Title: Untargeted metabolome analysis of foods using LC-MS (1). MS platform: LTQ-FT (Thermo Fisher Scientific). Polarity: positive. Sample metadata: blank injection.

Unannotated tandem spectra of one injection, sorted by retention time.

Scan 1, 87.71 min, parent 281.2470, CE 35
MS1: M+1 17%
109.090 4
132.905 5
135.046 5
137.094 8
151.076 17
167.180 9
168.949 12
179.067 5
183.195 14
199.006 14
205.243 5
211.164 7
221.268 7
223.165 14
239.050 11
245.098 76
245.736 13
250.134 10
263.304 100

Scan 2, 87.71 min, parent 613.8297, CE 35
191.139 52
279.824 23
313.991 19
356.821 56
420.896 100
437.375 30
461.356 37
567.444 52
568.380 63
595.357 25

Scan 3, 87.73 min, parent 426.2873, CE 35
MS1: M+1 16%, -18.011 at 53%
177.067 4
215.909 7
237.260 6
257.277 7
281.129 20
349.662 5
366.872 6
381.037 4
408.143 100
409.329 17

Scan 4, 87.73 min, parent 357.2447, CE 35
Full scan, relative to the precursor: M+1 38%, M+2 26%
135.090 6
178.100 6
190.907 4
253.181 4
341.421 100

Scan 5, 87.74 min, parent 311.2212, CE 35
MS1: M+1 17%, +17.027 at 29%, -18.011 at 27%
182.973 4
237.171 5
241.302 4
253.228 17
275.290 16
283.240 5
293.277 100

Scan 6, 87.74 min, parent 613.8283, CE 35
280.230 92
357.083 19
395.469 56
447.406 53
451.027 24
478.907 49
518.327 53
548.689 100
557.604 88
577.233 55
577.942 81

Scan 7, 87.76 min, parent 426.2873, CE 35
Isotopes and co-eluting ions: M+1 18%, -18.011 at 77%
132.981 12
156.869 5
225.065 4
252.057 6
266.042 13
267.158 8
280.981 5
299.006 7
323.209 7
325.139 8
339.302 21
347.067 5
379.849 5
384.943 5
385.909 6
391.157 10
395.328 5
398.326 5
403.055 8
408.007 100
408.904 18
421.193 5

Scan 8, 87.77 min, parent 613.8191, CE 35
217.261 26
345.175 13
363.001 9
374.336 18
397.328 5
421.657 24
481.783 21
507.559 17
532.866 27
553.746 16
567.713 24
569.223 12
572.196 20
595.317 36
596.560 100

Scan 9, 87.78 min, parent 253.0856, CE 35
109.079 6
111.094 5
121.150 23
138.960 18
148.996 11
151.150 86
151.889 4
161.152 4
165.200 10
199.241 10
201.210 9
211.179 7
211.869 15
217.254 23
222.938 5
225.064 9
235.189 100
238.178 7

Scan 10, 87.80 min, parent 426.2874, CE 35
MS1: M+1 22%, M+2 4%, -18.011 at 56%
136.902 7
152.970 10
187.034 7
228.808 5
263.110 6
276.074 5
292.032 5
313.046 5
332.178 11
353.154 10
354.154 12
362.093 16
377.464 6
385.336 19
389.919 20
390.809 20
397.431 5
407.853 100
412.753 15
417.668 7

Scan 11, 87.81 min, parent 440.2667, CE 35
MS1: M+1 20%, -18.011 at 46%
132.942 11
173.002 8
185.074 16
189.170 8
213.091 18
237.022 21
258.794 10
269.189 14
277.198 21
324.026 11
324.925 30
350.123 12
353.217 38
357.307 16
390.979 9
393.718 7
403.121 15
404.304 11
421.755 100
422.394 41
423.284 25
425.414 17

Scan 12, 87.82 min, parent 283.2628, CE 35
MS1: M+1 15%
110.922 9
133.082 4
135.076 13
149.139 11
205.190 5
225.171 7
239.191 6
247.283 37
265.233 100

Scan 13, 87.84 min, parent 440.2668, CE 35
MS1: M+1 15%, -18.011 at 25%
191.082 9
201.036 6
219.203 9
243.189 10
285.249 33
327.265 18
346.384 14
353.368 8
357.003 4
373.050 11
386.794 43
422.366 100

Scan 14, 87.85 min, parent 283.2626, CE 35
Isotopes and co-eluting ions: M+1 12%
94.930 5
96.989 16
100.956 6
113.010 11
132.988 7
164.839 18
171.115 7
195.236 7
225.096 17
228.947 9
247.152 18
265.216 100
268.124 5

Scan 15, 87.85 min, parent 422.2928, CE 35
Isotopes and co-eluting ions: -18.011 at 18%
184.963 18
205.100 13
219.262 15
247.113 32
265.320 100
281.264 23
308.161 22
311.266 19
337.197 22
339.377 18
342.696 10
351.361 18
355.394 64
364.059 13
373.072 33
380.859 18
386.956 33
391.183 26
394.719 20
403.711 54
404.484 76
405.500 15

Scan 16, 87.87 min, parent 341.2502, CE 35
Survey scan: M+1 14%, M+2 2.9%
247.211 5
305.289 4
323.237 100

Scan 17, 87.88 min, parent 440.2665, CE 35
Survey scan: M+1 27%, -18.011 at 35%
171.036 7
172.853 4
174.934 24
188.848 13
217.071 10
228.820 17
281.287 7
297.332 14
339.251 6
346.180 12
355.166 7
357.419 8
386.979 16
391.129 7
398.468 6
399.198 4
405.016 17
409.205 21
422.249 100
423.028 12

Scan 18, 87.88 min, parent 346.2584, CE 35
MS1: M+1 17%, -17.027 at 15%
135.112 12
148.925 7
153.138 8
168.889 9
183.017 12
223.183 9
225.142 14
226.944 7
235.159 7
239.043 10
243.290 7
251.239 17
253.269 23
261.313 13
275.181 17
279.328 78
291.089 6
293.183 40
311.343 19
314.926 23
328.265 100
329.250 25

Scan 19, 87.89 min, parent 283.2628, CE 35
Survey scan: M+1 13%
132.919 11
135.096 10
153.172 5
163.190 4
177.180 5
182.981 5
183.906 4
197.240 4
247.216 27
265.265 100

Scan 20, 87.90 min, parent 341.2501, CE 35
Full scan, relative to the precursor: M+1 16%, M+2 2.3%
247.266 5
305.274 4
323.299 100

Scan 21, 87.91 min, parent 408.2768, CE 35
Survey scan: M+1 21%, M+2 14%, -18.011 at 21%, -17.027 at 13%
130.907 6
146.989 13
160.834 7
179.179 6
183.122 10
214.978 7
229.029 7
243.237 19
265.333 18
281.326 9
291.321 8
319.377 10
323.353 8
341.151 57
343.137 15
358.806 6
364.145 10
367.130 8
373.068 17
377.405 11
390.425 100
391.366 29

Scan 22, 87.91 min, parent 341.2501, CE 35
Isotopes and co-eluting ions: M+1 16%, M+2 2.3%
307.335 8
325.277 100

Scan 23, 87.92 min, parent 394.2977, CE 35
149.039 12
156.069 10
158.096 15
199.036 28
247.214 10
267.094 21
284.163 8
303.949 19
316.232 22
323.056 18
327.173 33
335.379 17
339.037 47
341.330 100
348.305 9
352.930 18
359.048 14
362.832 40
364.364 29
365.074 10
374.071 12
376.388 66

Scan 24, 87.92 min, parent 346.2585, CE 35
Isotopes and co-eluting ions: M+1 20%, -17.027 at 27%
122.907 10
150.971 24
153.142 14
166.920 12
168.952 15
179.220 21
181.153 12
183.130 30
195.080 10
210.994 12
227.129 29
251.264 19
253.152 11
261.213 12
275.269 10
279.290 98
293.163 28
305.042 14
309.861 24
315.120 17
328.168 100
329.073 91

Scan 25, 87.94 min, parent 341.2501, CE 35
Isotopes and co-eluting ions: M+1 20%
305.211 4
323.243 100

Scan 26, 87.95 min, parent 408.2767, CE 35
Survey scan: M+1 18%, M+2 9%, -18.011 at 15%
187.170 20
229.188 18
245.129 8
289.139 16
305.265 6
355.234 77
358.885 45
371.838 16
373.168 32
377.183 21
390.364 100
391.198 30

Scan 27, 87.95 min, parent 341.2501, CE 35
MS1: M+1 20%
324.332 6
325.320 100

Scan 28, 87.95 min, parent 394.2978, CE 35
232.894 39
313.166 100
323.320 92
324.059 42
329.391 59
364.313 33
376.198 82

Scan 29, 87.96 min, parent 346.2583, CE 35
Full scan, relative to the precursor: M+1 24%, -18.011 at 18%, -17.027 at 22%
109.102 6
135.026 7
140.932 5
165.154 6
168.943 10
183.027 7
195.171 11
201.145 6
211.203 6
223.192 8
241.021 11
247.222 6
251.210 16
275.181 11
278.159 5
279.325 38
283.354 6
297.113 5
301.218 9
311.168 25
328.142 100
329.179 69

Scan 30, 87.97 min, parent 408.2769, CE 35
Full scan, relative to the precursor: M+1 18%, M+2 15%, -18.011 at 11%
135.066 17
165.094 15
179.153 7
197.034 8
203.108 9
211.106 5
261.208 7
281.291 9
283.032 19
288.701 5
301.872 5
313.114 25
321.095 19
334.211 6
341.206 38
357.007 5
359.087 32
363.281 17
367.277 8
372.924 52
390.659 100
391.284 13

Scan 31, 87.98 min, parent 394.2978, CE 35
207.251 21
220.908 35
254.047 36
299.275 34
353.132 23
358.194 52
376.184 100
376.806 26

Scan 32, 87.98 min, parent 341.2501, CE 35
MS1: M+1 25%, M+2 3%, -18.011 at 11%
301.121 7
307.219 5
325.324 100

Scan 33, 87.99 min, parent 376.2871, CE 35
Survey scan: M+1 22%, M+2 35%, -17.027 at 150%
148.926 51
173.225 100
312.798 54
357.988 98
359.019 99

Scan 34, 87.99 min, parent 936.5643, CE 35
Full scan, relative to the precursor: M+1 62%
309.138 9
373.321 4
549.319 4
593.606 4
621.036 4
683.570 10
787.302 5
803.763 4
815.309 14
890.816 20
919.312 100

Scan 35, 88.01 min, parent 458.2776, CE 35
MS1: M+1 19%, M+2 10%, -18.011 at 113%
172.835 8
251.055 6
253.167 9
256.877 6
332.274 4
381.263 8
390.312 9
394.889 6
408.265 25
412.334 28
417.202 5
421.350 9
427.239 6
439.290 12
440.278 100
441.457 49
448.720 12

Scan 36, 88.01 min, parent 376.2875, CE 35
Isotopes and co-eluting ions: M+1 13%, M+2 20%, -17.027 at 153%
120.041 5
175.798 8
179.134 6
197.168 5
227.913 11
294.023 13
313.012 5
334.951 12
341.261 100
358.931 27

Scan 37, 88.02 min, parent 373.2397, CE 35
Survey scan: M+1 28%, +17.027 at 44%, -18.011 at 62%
116.956 5
134.957 12
181.172 4
186.937 10
243.156 5
259.093 10
263.157 6
265.137 23
279.231 19
281.292 31
285.020 14
337.059 10
339.031 7
354.705 17
355.355 100

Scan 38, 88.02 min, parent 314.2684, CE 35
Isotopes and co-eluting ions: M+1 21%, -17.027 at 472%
272.903 9
296.065 19
297.222 100

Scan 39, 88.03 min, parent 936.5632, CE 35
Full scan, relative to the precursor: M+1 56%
373.276 20
530.441 8
533.219 19
548.585 21
618.978 15
637.179 20
731.936 5
788.611 14
815.307 9
900.415 5
919.420 100

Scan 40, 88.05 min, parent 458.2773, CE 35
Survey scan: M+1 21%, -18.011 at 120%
137.100 16
205.134 13
206.220 11
207.217 10
297.686 13
309.187 38
346.427 13
359.197 10
366.294 12
370.364 9
388.430 19
409.167 36
412.039 37
420.392 10
422.219 37
423.470 12
428.042 10
430.686 27
435.310 19
436.288 30
440.421 95
441.338 100

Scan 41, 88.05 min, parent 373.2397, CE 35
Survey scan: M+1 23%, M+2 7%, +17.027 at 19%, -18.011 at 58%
173.019 5
180.954 8
184.990 18
187.165 5
189.149 7
211.031 6
274.974 5
279.168 35
281.269 40
283.092 8
313.312 11
329.340 11
337.308 24
352.968 7
355.197 100
356.244 14
364.227 26

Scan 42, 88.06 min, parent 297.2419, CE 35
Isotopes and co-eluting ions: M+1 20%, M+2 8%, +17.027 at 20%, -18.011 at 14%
95.038 5
177.870 6
184.042 7
202.224 5
210.928 9
238.107 7
239.234 5
240.223 34
280.275 100

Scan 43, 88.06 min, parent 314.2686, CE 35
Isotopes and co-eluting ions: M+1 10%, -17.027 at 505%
272.881 7
279.064 8
283.069 6
296.069 32
297.146 100

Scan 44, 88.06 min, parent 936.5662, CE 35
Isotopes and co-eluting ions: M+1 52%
309.384 10
373.370 21
397.121 8
461.488 17
549.385 7
593.484 14
649.563 7
672.501 20
771.446 5
814.859 24
815.772 7
870.789 10
874.738 22
908.132 8
919.347 100

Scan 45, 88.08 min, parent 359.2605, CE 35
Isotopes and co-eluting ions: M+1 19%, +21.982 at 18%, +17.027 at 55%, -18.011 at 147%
247.284 5
251.286 27
341.247 100

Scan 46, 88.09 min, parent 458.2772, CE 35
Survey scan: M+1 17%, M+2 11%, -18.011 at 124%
176.895 14
186.181 9
191.139 14
207.041 6
252.104 12
253.018 6
273.158 7
312.379 13
355.124 13
359.105 12
364.216 9
372.168 10
389.216 11
391.006 14
408.765 13
411.921 73
415.345 14
422.248 15
427.161 19
439.654 100
440.348 97
441.294 93

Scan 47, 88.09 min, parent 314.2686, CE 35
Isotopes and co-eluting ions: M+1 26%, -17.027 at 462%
272.864 8
296.026 22
297.235 100
304.682 5

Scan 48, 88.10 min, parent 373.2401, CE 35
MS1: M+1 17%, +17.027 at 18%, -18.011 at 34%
135.032 5
169.051 7
187.085 15
188.979 7
197.009 14
199.162 5
201.037 5
220.156 7
231.084 5
239.109 6
257.053 8
265.096 8
279.178 19
281.318 21
291.181 4
298.193 6
327.181 6
337.164 27
339.419 6
342.201 17
355.374 100
357.328 5

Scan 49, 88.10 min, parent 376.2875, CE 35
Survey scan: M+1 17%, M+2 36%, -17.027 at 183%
282.976 15
291.208 19
296.904 8
334.749 16
340.220 6
341.104 100
358.408 14

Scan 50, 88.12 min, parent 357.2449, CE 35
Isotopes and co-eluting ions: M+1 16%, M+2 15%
251.272 23
265.152 9
323.284 8
341.314 100

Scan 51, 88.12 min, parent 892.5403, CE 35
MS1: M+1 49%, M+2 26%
309.152 5
353.241 9
373.219 4
438.951 12
529.346 9
531.906 7
611.436 6
650.908 8
771.562 10
817.049 13
831.402 12
875.228 100

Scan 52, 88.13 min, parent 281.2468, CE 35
125.024 5
137.162 6
139.076 8
149.092 5
155.047 5
169.059 7
175.011 13
182.938 8
189.156 6
205.038 12
206.197 7
207.101 5
221.271 6
223.127 11
235.264 5
236.901 6
239.162 33
245.273 59
263.179 100

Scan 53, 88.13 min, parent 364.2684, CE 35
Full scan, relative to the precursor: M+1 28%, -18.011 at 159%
114.862 14
160.845 26
163.045 28
168.923 14
197.107 21
270.251 59
279.164 32
297.277 20
305.065 14
315.015 20
323.225 41
328.216 77
329.114 47
345.832 38
346.683 100
347.385 29

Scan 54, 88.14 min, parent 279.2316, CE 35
119.149 6
121.020 6
133.098 9
135.181 5
137.029 9
147.128 11
149.001 14
161.031 6
163.130 6
165.039 5
166.931 6
175.096 6
187.170 6
193.092 11
203.175 10
204.898 13
207.025 8
221.196 41
235.106 17
237.194 12
243.280 55
261.179 100

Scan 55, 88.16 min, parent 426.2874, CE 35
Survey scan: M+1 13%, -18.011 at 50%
153.091 4
185.219 5
239.124 4
249.118 7
305.250 6
314.290 6
326.234 6
330.826 5
332.208 10
339.048 16
364.253 7
365.307 7
372.167 21
373.254 6
381.903 9
383.329 8
385.228 7
390.088 13
408.367 100
409.250 20
410.721 4
414.202 23

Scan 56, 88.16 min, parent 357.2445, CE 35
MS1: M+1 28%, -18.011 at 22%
251.258 25
265.252 18
315.232 6
341.253 100

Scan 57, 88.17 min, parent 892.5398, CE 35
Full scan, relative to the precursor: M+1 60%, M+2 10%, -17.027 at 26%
313.294 9
353.129 10
373.318 10
399.289 6
463.160 8
505.067 15
507.050 9
593.573 5
647.192 6
771.415 16
845.542 9
875.529 100
878.236 10
890.751 8

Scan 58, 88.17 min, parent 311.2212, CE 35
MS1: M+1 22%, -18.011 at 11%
253.157 10
265.156 7
275.283 11
293.230 100

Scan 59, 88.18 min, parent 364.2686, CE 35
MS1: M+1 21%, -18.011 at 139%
127.138 11
137.123 14
150.884 14
153.092 26
165.082 19
207.021 18
217.167 21
244.156 27
251.044 45
277.142 29
295.139 22
310.853 12
314.936 36
320.137 31
323.260 11
329.226 32
332.941 15
336.301 14
342.323 20
346.410 100
347.358 27
355.086 60

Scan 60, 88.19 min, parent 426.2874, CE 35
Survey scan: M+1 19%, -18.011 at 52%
124.900 9
156.999 5
170.207 10
188.869 6
196.188 8
211.973 7
231.073 13
242.899 5
281.268 13
305.144 8
307.124 9
322.280 8
329.402 7
339.015 7
352.841 8
357.403 25
368.046 4
391.041 6
398.216 14
408.287 100
409.332 56

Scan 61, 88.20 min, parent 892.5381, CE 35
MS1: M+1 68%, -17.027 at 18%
311.230 5
339.353 4
373.456 10
417.043 6
549.562 8
593.249 5
681.583 7
699.495 4
771.367 36
833.278 5
875.349 100

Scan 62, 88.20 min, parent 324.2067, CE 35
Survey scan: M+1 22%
268.132 100

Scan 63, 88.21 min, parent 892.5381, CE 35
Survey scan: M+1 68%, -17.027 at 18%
311.227 5
354.349 9
374.455 11
441.426 16
442.105 8
462.772 9
487.387 11
554.671 6
611.218 5
655.630 4
699.589 6
700.295 7
726.449 5
744.530 6
770.575 25
771.529 6
800.357 15
805.707 5
857.238 6
875.450 100
876.315 57
890.231 9
